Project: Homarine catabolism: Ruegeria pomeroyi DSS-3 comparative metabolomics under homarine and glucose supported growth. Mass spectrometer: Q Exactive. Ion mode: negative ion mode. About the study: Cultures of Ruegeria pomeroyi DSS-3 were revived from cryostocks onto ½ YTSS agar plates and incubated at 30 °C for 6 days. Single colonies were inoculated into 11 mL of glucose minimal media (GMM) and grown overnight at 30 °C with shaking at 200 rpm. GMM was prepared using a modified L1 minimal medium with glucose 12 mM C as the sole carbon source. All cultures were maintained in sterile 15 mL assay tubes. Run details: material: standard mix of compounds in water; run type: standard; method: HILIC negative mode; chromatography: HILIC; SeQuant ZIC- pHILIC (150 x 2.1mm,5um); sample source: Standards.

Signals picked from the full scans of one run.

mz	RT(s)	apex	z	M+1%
165.0773	111	6.5e4	-	-
122.0349	112	2.2e5	-	-
134.0713	112	1.9e5	-	-
135.0666	112	1.8e5	-	-
138.0662	112	1.8e5	-	-
193.0865	112	1.1e5	-	-
190.0728	113	1.1e5	-	-
117.0910	113	8.7e4	-	-
85.0395	113	7.4e4	-	-
158.0464	113	7.1e4	-	-
134.8937	113	6.8e4	-	-
132.0193	113	4.1e4	-	-
293.1760	114	1.9e5	-	-
123.0440	114	1.1e5	-	-
160.8919	114	8.9e4	-	-
237.8710	114	5.9e4	-	-
155.0706	114	4.7e4	-	-
229.0713	115	1.9e5	-	-
61.1154	115	1.4e5	-	-
225.0073	116	1.3e5	-	-
226.9518	116	7.0e4	-	-
248.0800	116	5.5e4	-	-
271.0824	117	3.1e5	1	17
171.0113	117	3.0e5	-	-
82.0479	117	1.1e5	-	-
200.0937	117	7.2e4	-	-
133.0397	117	6.1e4	-	-
157.0114	117	5.7e4	-	-
138.0187	118	1.2e5	-	-
194.9393	118	9.3e4	-	-
89.0133	118	7.4e4	-	-
206.0819	119	3.4e5	-	-
168.0493	119	7.4e4	-	-
94.0286	119	6.1e4	-	-
214.0810	119	1.4e5	-	-
119.0603	119	7.5e4	-	-
84.0272	119	5.9e4	-	-
100.0108	120	3.9e5	-	-
218.0748	121	1.0e5	-	-
235.9532	121	9.7e4	-	-
148.0110	121	7.8e4	-	-
95.9749	121	7.8e4	-	-
126.9039	121	4.6e4	-	-
135.0441	122	1.3e5	-	-
473.2826	123	1.4e5	-	-
185.0822	123	8.6e4	-	-
61.9981	124	1.1e5	-	-
61.0164	126	3.5e5	-	-
71.0126	126	2.8e5	-	-
80.0106	126	8.2e4	-	-
161.0456	126	7.8e4	-	-
61.0360	128	1.2e5	-	-
170.9961	128	5.4e4	-	-
316.1513	129	9.6e4	-	-
137.9395	129	6.7e4	-	-
322.0391	130	2.1e5	-	-
173.9567	130	1.0e5	-	-
123.0805	131	1.5e5	-	-
361.0264	131	1.4e5	-	-
269.0668	133	3.9e5	-	-
143.0705	133	2.4e5	-	-
165.0219	133	1.4e5	-	-
67.0289	133	9.5e4	-	-
117.0909	133	6.3e4	-	-
74.9896	134	3.8e5	-	-
269.9709	134	3.2e5	-	-
173.0449	134	2.2e5	-	-
297.0472	134	2.1e5	-	-
102.0549	134	2.0e5	-	-
92.0204	134	1.7e5	-	-
239.1399	134	1.4e5	-	-
229.0716	134	1.4e5	-	-
92.0494	134	1.4e5	-	-
226.9429	134	1.4e5	-	-
123.0441	134	1.2e5	-	-
72.0079	134	1.0e5	-	-
119.0338	134	9.6e4	-	-
201.0399	134	4.2e5	-	-
205.0713	134	3.1e5	-	-
71.0126	134	2.4e5	-	-
141.0547	134	2.1e5	-	-
175.0614	134	1.3e5	-	-
111.0440	134	1.3e5	-	-
123.8798	134	9.6e4	-	-
123.9259	134	8.6e4	-	-
123.8576	134	7.1e4	-	-
100.9449	135	2.4e5	-	-
170.0814	135	2.2e5	-	-
375.1296	135	1.1e5	-	-
203.0556	136	1.9e5	-	-
116.0467	137	2.5e5	-	-
61.0174	137	2.1e5	-	-
236.8704	137	3.9e4	-	-
161.0457	137	3.2e4	-	-
316.1513	139	1.7e5	-	-
66.0085	139	1.3e5	-	-
361.0266	139	9.3e4	-	-
97.0647	139	8.0e4	-	-
209.0427	139	6.0e4	-	-
135.0495	139	5.5e4	-	-
128.0091	139	5.2e4	-	-
164.0344	139	5.2e4	-	-
123.9010	139	4.7e4	-	-
76.0109	139	4.4e4	-	-
152.0455	139	4.3e4	-	-
240.8706	140	1.0e5	-	-
359.0110	140	4.5e4	-	-
115.0025	140	3.9e4	-	-
185.0449	141	3.1e5	-	-
296.0823	141	8.2e4	-	-
215.0094	141	4.4e4	-	-
273.8830	141	3.8e4	-	-
132.0194	141	3.2e4	-	-
80.9156	142	3.7e5	-	-
78.9177	142	3.3e5	-	-
85.9984	142	5.0e4	-	-
112.0141	142	4.9e4	-	-
171.1018	142	3.2e4	-	-
172.0621	145	7.5e4	-	-
89.0133	145	6.8e4	-	-
160.0507	145	6.2e4	-	-
146.0350	145	5.8e4	-	-
225.0890	145	5.2e4	-	-
216.0887	145	4.6e4	-	-
191.0932	145	4.6e4	-	-
202.0729	145	4.3e4	-	-
164.0820	145	4.2e4	-	-
119.0239	145	4.0e4	-	-
185.0823	145	3.7e4	-	-
138.0299	145	3.4e4	-	-
350.8603	146	3.2e4	-	-
313.9310	147	6.4e4	-	-
87.0188	147	4.4e4	-	-
155.9460	148	5.2e4	-	-
156.9433	148	4.2e4	-	-
61.0171	150	3.0e5	-	-
126.9039	150	3.7e4	-	-
336.8986	151	4.2e4	-	-
170.9960	152	6.8e4	-	-
248.0798	152	5.0e4	-	-
258.9211	152	4.7e4	-	-
226.9350	152	4.4e4	-	-
61.0167	153	1.5e5	-	-
85.0395	153	4.6e4	-	-
264.1089	154	8.5e4	-	-
196.9027	155	4.4e4	-	-
76.9868	156	9.3e4	-	-
61.0262	156	5.8e4	-	-
165.0773	156	4.7e4	-	-
84.0191	156	4.6e4	-	-
110.0429	156	4.1e4	-	-
137.9395	156	3.7e4	-	-
138.0299	157	5.9e4	-	-
380.0284	159	3.5e4	-	-
127.0389	160	4.0e4	-	-
99.0075	161	3.9e5	-	-
118.0399	161	2.0e5	-	-
184.0622	161	4.1e4	-	-
319.0606	161	3.5e4	-	-
323.0071	161	3.4e4	-	-
72.9919	162	4.4e4	-	-
216.0887	162	4.3e4	-	-
61.0269	162	4.2e4	-	-
152.0575	162	3.7e4	-	-
122.0712	162	3.7e4	-	-
84.0272	162	3.5e4	-	-
201.0772	163	3.5e4	-	-
163.0617	164	2.2e5	-	-
66.0085	164	1.7e5	-	-
108.0191	164	1.3e5	-	-
135.0302	164	7.0e4	-	-
161.0459	164	6.9e4	-	-
98.0348	164	6.5e4	-	-
152.0457	164	5.9e4	-	-
191.0933	164	5.6e4	-	-
94.0286	164	5.5e4	-	-
84.0191	164	5.4e4	-	-
119.0239	164	5.0e4	-	-
152.0344	164	4.4e4	-	-
145.0511	165	3.7e5	-	-
186.0778	165	1.6e5	-	-
61.0163	165	1.4e5	-	-
162.0664	165	1.3e5	-	-
127.0502	165	8.1e4	-	-
160.0619	165	6.5e4	-	-
225.0891	165	6.1e4	-	-
108.0385	165	4.8e4	-	-
228.0887	165	4.2e4	-	-
148.0619	165	4.2e4	-	-
120.0556	166	3.7e5	-	-
105.0446	166	3.6e5	-	-
130.0400	166	2.8e5	-	-
118.0399	166	2.6e5	-	-
171.0668	166	2.1e5	-	-
131.0352	166	1.9e5	-	-
147.0667	166	1.7e5	-	-
146.0714	166	1.4e5	-	-
90.0085	166	1.3e5	-	-
173.0824	166	1.1e5	-	-
198.0779	166	9.6e4	-	-
